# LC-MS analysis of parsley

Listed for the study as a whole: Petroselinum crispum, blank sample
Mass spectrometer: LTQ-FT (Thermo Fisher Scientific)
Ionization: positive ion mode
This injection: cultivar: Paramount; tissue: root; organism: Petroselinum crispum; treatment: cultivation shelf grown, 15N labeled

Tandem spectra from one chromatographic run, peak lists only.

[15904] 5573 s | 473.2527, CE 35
- 193.0972/73
- 217.1439/53
- 227.1115/52
- 245.1845/58
- 247.1658/44
- 273.2198/61
- 296.2645/67
- 297.2383/55
- 311.2426/48
- 314.2536/66
- 315.2634/64
- 340.2518/67
- 381.3835/49
- 456.4756/100

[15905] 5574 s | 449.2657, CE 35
- 187.0717/4
- 207.2549/5
- 277.3263/4
- 319.3202/4
- 337.3703/21
- 361.3369/5
- 381.1819/8
- 389.3689/9
- 391.2295/8
- 403.3213/6
- 421.2470/5
- 430.4928/23
- 431.2773/100
- 432.3481/5

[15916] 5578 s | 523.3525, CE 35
- 185.1125/30
- 505.4436/100

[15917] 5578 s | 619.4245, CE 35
- 289.2225/15
- 365.3458/4
- 393.2565/6
- 410.3486/7
- 411.3420/100
- 423.3845/33
- 451.3891/4
- 467.5535/9
- 503.4078/4
- 559.5955/5
- 577.7006/12
- 587.7136/5
- 591.6567/6
- 601.5480/17

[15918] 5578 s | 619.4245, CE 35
- 289.3000/15
- 411.3718/71
- 412.3500/100
- 413.3932/11
- 423.4366/15
- 424.4062/33
- 425.4202/9
- 426.4090/8
- 427.3910/45
- 468.3943/12
- 578.5903/15
- 592.6693/11
- 602.6796/32
- 603.6641/23

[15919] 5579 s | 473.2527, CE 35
- 193.1579/89
- 227.1016/58
- 245.1852/57
- 247.2290/59
- 273.1324/63
- 286.2020/57
- 296.2831/67
- 297.2396/65
- 314.2113/79
- 315.2604/75
- 339.3169/60
- 340.2346/100
- 381.3094/58
- 456.4647/84

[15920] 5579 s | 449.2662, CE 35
- 169.0592/4
- 307.2537/3
- 351.2881/4
- 361.4427/7
- 387.2688/6
- 389.4516/8
- 390.4621/4
- 391.4219/14
- 402.4945/3
- 403.2376/3
- 413.2710/5
- 430.4650/13
- 431.2586/100
- 440.2323/5

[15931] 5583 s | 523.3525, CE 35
- 185.0261/29
- 505.4732/100

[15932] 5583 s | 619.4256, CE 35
- 289.3134/16
- 393.4682/5
- 410.4950/11
- 411.3270/100
- 423.3635/41
- 451.2229/4
- 467.3234/13
- 559.4739/7
- 577.5791/16
- 583.4675/4
- 587.6263/8
- 591.6433/4
- 600.5878/5
- 601.5313/20

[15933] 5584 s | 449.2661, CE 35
- 169.1168/10
- 245.3056/5
- 345.2206/4
- 349.3613/4
- 361.4429/7
- 375.4580/5
- 389.3623/17
- 390.7992/6
- 391.4776/12
- 412.7813/4
- 413.4736/7
- 417.2530/6
- 421.3139/6
- 431.2225/100

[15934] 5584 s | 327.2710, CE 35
- 97.0038/5
- 111.0200/5
- 129.0547/9
- 143.0675/7
- 155.0395/6
- 213.0860/8
- 214.0709/5
- 227.2259/6
- 249.2450/9
- 250.2253/6
- 281.2857/4
- 291.2873/8
- 309.2273/100
- 310.3127/91

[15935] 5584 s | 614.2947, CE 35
- 357.3139/22
- 359.3170/17
- 399.4880/20
- 415.3767/17
- 510.5950/18
- 539.3544/28
- 553.4439/43
- 555.5173/30
- 568.5168/21
- 569.5294/27
- 579.4722/19
- 595.4399/100
- 596.3566/82
- 597.4896/38

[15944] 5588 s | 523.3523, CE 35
- 185.0139/29
- 504.4388/4
- 505.5527/100

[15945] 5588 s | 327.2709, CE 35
- 129.0803/8
- 143.0492/7
- 154.9442/5
- 183.1492/5
- 213.0932/12
- 214.1397/5
- 227.1030/7
- 249.2632/9
- 250.2668/5
- 282.2708/5
- 291.2559/5
- 299.2878/5
- 309.2658/100
- 310.3338/90

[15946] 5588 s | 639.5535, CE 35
- 369.2929/15
- 371.0977/15
- 387.2744/21
- 389.3696/32
- 407.0814/20
- 443.3871/7
- 575.4516/8
- 578.7816/9
- 579.5174/15
- 593.4880/10
- 603.4608/7
- 611.6251/13
- 620.6698/25
- 621.6533/100

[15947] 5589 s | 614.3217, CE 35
- 381.3226/16
- 441.4944/15
- 461.4547/15
- 468.1207/14
- 539.3444/18
- 556.3958/14
- 567.5397/50
- 568.4428/20
- 569.6209/30
- 572.9746/20
- 595.4915/100
- 596.4306/55
- 597.5619/30
- 604.8171/22

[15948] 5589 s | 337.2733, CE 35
- 109.0296/19
- 121.1626/20
- 133.0992/19
- 135.0495/21
- 147.1049/16
- 149.1649/16
- 159.1793/14
- 163.0466/20
- 175.1221/16
- 245.2881/19
- 263.2915/23
- 281.1715/29
- 301.2781/19
- 319.3120/100

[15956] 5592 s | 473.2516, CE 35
- 193.0105/79
- 227.2100/48
- 269.3168/52
- 273.3017/62
- 296.1931/51
- 311.2790/54
- 339.2567/58
- 340.3042/86
- 367.3459/54
- 381.2146/50
- 410.4394/51
- 441.3046/58
- 454.4739/71
- 455.3563/100

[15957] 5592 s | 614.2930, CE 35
- 223.2293/20
- 227.2598/17
- 283.0303/23
- 409.4641/17
- 477.5269/17
- 511.4782/23
- 539.3358/33
- 553.5146/45
- 555.4267/52
- 567.4238/33
- 568.4459/19
- 595.4371/100
- 596.3730/60
- 597.3466/40

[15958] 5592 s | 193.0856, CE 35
- 107.0180/4
- 135.0148/26
- 163.0403/49
- 164.9998/100

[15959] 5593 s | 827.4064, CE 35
- 489.3834/5
- 493.2896/6
- 501.5396/5
- 513.5304/5
- 533.4547/6
- 568.6287/10
- 569.5236/35
- 603.4939/5
- 705.6469/8
- 733.5372/7
- 765.5974/7
- 781.3636/7
- 808.4768/17
- 809.4428/100

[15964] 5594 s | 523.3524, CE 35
- 185.0538/37
- 505.4647/100
- 506.4472/32

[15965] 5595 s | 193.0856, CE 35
- 107.0044/6
- 135.0423/28
- 163.0864/56
- 164.9695/100

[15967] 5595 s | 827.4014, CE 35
- 457.2731/4
- 493.3523/4
- 517.4869/6
- 533.5173/6
- 551.5220/4
- 567.7733/5
- 568.7747/11
- 569.4152/40
- 669.4196/4
- 705.5325/8
- 733.3404/8
- 765.6928/14
- 808.6382/19
- 809.6417/100

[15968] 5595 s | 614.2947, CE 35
- 227.2288/71
- 423.3924/14
- 425.2346/17
- 462.8484/18
- 493.2834/15
- 528.3696/13
- 533.4656/17
- 553.2369/16
- 554.4056/25
- 567.5893/31
- 568.2971/36
- 595.5026/100
- 596.4561/52
- 597.3345/42

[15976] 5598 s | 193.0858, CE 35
- 107.0261/5
- 135.0266/24
- 147.9491/3
- 163.0238/54
- 164.9986/100

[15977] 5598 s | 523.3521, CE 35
- 185.1123/46
- 186.1315/3
- 505.4418/100
- 506.5667/63

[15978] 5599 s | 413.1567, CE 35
- 221.0397/100
- 395.2967/3

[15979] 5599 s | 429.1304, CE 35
- 236.9964/100
- 341.0392/6
- 369.4198/2
- 383.3417/3
- 393.3645/2
- 410.4314/8
- 411.3563/15

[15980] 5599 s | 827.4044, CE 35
- 445.3325/4
- 471.3378/4
- 517.5545/4
- 531.5012/4
- 533.5562/4
- 559.6421/5
- 568.7000/9
- 569.4277/34
- 629.2914/6
- 705.5771/8
- 733.5015/4
- 765.1501/5
- 780.9238/5
- 809.3220/100

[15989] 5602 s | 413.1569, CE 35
- 221.0372/100
- 395.3143/3

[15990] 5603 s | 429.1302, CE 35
- 237.0935/100
- 341.1695/5
- 382.3150/2
- 383.2855/2
- 410.3049/7
- 411.3015/14

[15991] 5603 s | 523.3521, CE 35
- 185.0622/42
- 186.1048/2
- 505.4413/100
- 506.4643/61

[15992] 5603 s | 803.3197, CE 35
- 481.5406/16
- 567.3878/17
- 613.8603/19
- 630.8403/15
- 660.6089/21
- 661.4298/15
- 724.7547/16
- 744.5068/27
- 757.7693/24
- 758.6292/27
- 771.5189/18
- 772.5372/19
- 784.9101/100
- 785.7249/68

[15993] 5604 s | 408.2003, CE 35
- 193.0643/32
- 199.2350/7
- 239.1326/8
- 263.2243/9
- 265.2868/8
- 347.3654/11
- 349.2729/17
- 350.2838/12
- 362.2897/7
- 363.2735/12
- 366.9553/13
- 389.3773/60
- 390.4123/100
- 391.3652/7

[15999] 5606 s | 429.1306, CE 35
- 237.0039/100
- 341.1038/5
- 410.2735/4
- 411.3256/9

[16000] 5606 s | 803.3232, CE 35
- 552.6797/9
- 615.6841/9
- 625.6137/11
- 642.8184/10
- 649.6832/9
- 697.8294/18
- 703.6534/10
- 707.8734/13
- 714.3581/11
- 731.1525/9
- 759.7704/16
- 766.5936/8
- 784.6161/100
- 785.7783/38

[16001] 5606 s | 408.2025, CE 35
- 193.1358/33
- 198.9395/14
- 293.2506/9
- 319.3169/17
- 345.2672/13
- 347.4034/12
- 349.3549/36
- 350.2879/17
- 362.4244/9
- 363.1784/9
- 378.7224/10
- 379.4041/12
- 389.3264/61
- 390.4281/100

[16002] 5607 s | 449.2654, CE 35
- 178.9860/3
- 245.1499/3
- 337.3248/16
- 347.3406/4
- 361.1952/6
- 375.3860/3
- 377.4330/3
- 389.3017/7
- 391.3156/19
- 403.3045/7
- 413.1280/10
- 421.2951/6
- 430.5239/21
- 431.2639/100

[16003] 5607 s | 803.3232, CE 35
- 288.2159/11
- 673.7947/10
- 699.5111/13
- 704.4584/12
- 741.8435/17
- 744.1481/12
- 745.4990/17
- 758.6658/23
- 759.7363/11
- 767.7481/14
- 771.5743/19
- 785.5223/100
- 786.5620/22
- 787.4904/17

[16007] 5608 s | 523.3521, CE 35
- 185.0828/30
- 505.5155/100

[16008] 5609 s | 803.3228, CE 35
- 481.3152/12
- 489.3052/9
- 512.3591/12
- 660.6094/24
- 671.7144/10
- 686.6772/10
- 730.6580/9
- 731.4346/23
- 757.6393/16
- 758.5699/15
- 766.3664/17
- 770.5788/27
- 784.6344/100
- 785.6901/43

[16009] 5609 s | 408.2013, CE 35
- 123.0442/7
- 165.0032/6
- 193.1354/36
- 198.9250/12
- 209.1082/6
- 308.1982/6
- 319.3931/7
- 349.3029/32
- 361.2864/7
- 363.9574/6
- 366.9973/6
- 375.3468/7
- 389.3709/67
- 390.3521/100

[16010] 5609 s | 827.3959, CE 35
- 271.0691/100
- 379.4607/4
- 389.2833/7
- 403.2041/6
- 499.4221/7
- 551.4461/7
- 568.2072/7
- 569.4642/53
- 669.6187/4
- 695.3879/74
- 733.3834/4
- 791.5793/7
- 808.5685/24
- 809.6078/70

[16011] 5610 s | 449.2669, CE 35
- 168.8999/5
- 195.0616/6
- 212.9586/3
- 263.2911/6
- 305.2478/3
- 337.2932/16
- 351.1220/9
- 361.3906/5
- 387.3018/4
- 388.8651/4
- 403.3605/8
- 405.3063/5
- 413.1361/9
- 431.2789/100

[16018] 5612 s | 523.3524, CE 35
- 185.1385/29
- 505.4150/100

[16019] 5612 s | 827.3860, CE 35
- 271.0544/100
- 313.1443/3
- 371.1451/3
- 389.3908/5
- 403.2604/3
- 493.4949/4
- 568.5325/8
- 569.3577/32
- 575.4908/3
- 677.5339/5
- 695.3313/63
- 696.0970/3
- 808.7117/12
- 809.5510/26

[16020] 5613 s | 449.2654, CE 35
- 169.0170/3
- 245.2942/4
- 251.1626/3
- 319.2190/3
- 331.2255/3
- 337.3083/20
- 361.2668/3
- 375.1763/3
- 389.2802/13
- 390.9450/9
- 393.3619/3
- 405.0899/3
- 421.4227/5
- 431.2776/100

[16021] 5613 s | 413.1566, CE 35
- 221.0209/100
- 222.0659/20
- 395.3405/3

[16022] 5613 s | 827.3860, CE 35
- 271.1065/100
- 272.1279/7
- 379.2433/2
- 389.2812/3
- 403.4108/2
- 493.3035/2
- 569.4130/28
- 570.5159/7
- 677.4026/4
- 695.3737/69
- 696.4763/12
- 751.5674/2
- 809.5502/23
- 810.6246/8

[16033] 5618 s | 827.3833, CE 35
- 271.0552/100
- 313.0787/3
- 379.1890/2
- 389.3467/3
- 403.2556/2
- 568.4083/3
- 569.4471/16
- 677.5401/7
- 695.3746/64
- 808.5629/5
- 809.6222/12

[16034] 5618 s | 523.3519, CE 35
- 184.9972/31
- 505.4284/100

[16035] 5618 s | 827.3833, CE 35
- 271.1035/100
- 272.2213/3
- 313.1785/3
- 389.3248/2
- 403.1741/2
- 569.3687/14
- 570.5087/3
- 677.3996/5
- 695.3952/66
- 696.4578/7
- 809.4526/10
- 810.4892/4

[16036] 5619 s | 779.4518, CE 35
- 387.3079/11
- 405.3132/23
- 427.2780/19
- 565.5192/84
- 583.5333/19
- 601.5654/28
- 605.5002/16
- 631.4645/11
- 716.7043/12
- 717.6246/13
- 719.6797/13
- 735.6864/12
- 760.6046/29
- 761.5923/100

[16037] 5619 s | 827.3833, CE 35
- 271.0686/100
- 272.1688/49
- 273.0476/6
- 313.1965/3
- 372.7026/2
- 569.2984/8
- 570.4830/15
- 594.4962/3
- 678.4617/7
- 695.4569/15
- 696.3959/88
- 697.4689/9
- 810.4120/16
- 811.5455/8

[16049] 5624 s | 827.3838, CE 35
- 271.1066/100
- 313.1676/3
- 389.3815/2
- 569.3692/7
- 677.4808/5
- 695.3514/65
- 808.4678/3
- 809.6158/8

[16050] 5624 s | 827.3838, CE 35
- 271.0998/100
- 272.2001/3
- 313.3034/3
- 389.3438/2
- 403.2769/2
- 569.4225/6
- 677.4739/5
- 695.3969/69
- 696.3698/5
- 809.5377/7
- 810.6135/2

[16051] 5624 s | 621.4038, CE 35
- 311.3189/2
- 411.4716/17
- 413.3787/4
- 426.3727/7
- 427.3233/100
- 491.4187/3
- 533.7182/3
- 557.3260/4
- 561.2387/6
- 563.4767/2
- 585.6677/11
- 589.7120/6
- 602.6385/12
- 603.5023/80

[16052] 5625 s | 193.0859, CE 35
- 107.0344/5
- 133.0598/2
- 135.1188/25
- 163.0404/54
- 165.0002/100

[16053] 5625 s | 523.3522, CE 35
- 185.0422/42
- 186.1092/2
- 505.4617/100
- 506.5034/46
